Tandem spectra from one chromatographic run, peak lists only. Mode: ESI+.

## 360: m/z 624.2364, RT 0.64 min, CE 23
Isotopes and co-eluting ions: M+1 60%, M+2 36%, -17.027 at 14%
369.1201	100
218.9008	94
326.9669	93
444.5302	92
239.0955	90
136.9635	86
455.9289	85
194.0612	83
275.9785	82
68.0061	82
295.1038	78
70.0169	77

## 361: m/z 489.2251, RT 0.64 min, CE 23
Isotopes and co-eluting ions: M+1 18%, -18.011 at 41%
489.2246	100
361.0811	7
405.3960	7
79.0432	6
72.0898	6
336.1385	6
472.5489	6

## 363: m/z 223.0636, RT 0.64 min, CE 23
223.0633	100
221.2561	14
115.8935	13
79.0732	12

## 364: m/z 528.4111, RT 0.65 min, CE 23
425.4627	100
78.0159	95
410.1648	93
126.9955	88

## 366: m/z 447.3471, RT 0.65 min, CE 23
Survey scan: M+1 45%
156.0390	100
111.5989	99
50.2749	92
58.8433	91
158.5796	89
278.9984	89
109.8609	86
60.4993	85
169.2976	85
53.8715	81
56.2442	80

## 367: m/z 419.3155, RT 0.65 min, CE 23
282.9057	100
236.2453	94
256.1692	93
371.4473	87
226.8199	85
331.3508	85
83.9952	83
137.8571	80

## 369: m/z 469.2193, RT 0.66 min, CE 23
469.2196	100
54.0826	37
354.0439	37
376.2341	36
180.9023	35
216.7704	34
111.1482	31

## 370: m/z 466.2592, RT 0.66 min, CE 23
105.7467	100
179.2885	99
361.5215	97
267.4213	96
238.5549	95
128.2925	94
75.3845	92
91.6230	92
85.8161	90
289.9829	90
186.0174	88
132.5808	86
89.7098	85
139.1064	85

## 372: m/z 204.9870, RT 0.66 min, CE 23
204.9870	100
88.9783	16
153.8405	11
198.0392	10

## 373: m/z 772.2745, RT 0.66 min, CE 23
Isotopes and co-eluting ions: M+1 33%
196.9593	100
465.8464	86
391.9071	85
569.5660	82
184.8031	73

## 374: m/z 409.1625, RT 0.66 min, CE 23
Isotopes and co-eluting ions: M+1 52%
409.1616	100
53.8241	33
118.2440	31
88.7496	31
74.2284	31
60.7698	30
374.0368	28
52.6814	27
166.6835	27
75.1402	26

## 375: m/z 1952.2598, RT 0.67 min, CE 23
1819.2094	100
411.1130	93
490.5951	87
164.4914	82
1263.9722	78
942.7562	78
590.9395	77
560.5712	75
225.0540	75
763.0391	75
158.5270	72
483.8343	71

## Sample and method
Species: Homo sapiens
Instrument: Thermo Orbitrap Exploris 240
Study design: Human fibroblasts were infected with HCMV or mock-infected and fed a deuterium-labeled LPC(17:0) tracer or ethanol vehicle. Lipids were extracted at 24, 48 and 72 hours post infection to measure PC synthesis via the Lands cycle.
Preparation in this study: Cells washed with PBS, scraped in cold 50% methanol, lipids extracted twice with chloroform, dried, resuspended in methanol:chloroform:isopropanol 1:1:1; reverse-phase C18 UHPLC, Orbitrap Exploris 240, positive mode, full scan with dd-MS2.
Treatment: HCMV infection (TB40/E-GFP)
Strain: HFF-hTERT fibroblasts
Time: 72 hours post infection
Material: cultured fibroblast cells
Project: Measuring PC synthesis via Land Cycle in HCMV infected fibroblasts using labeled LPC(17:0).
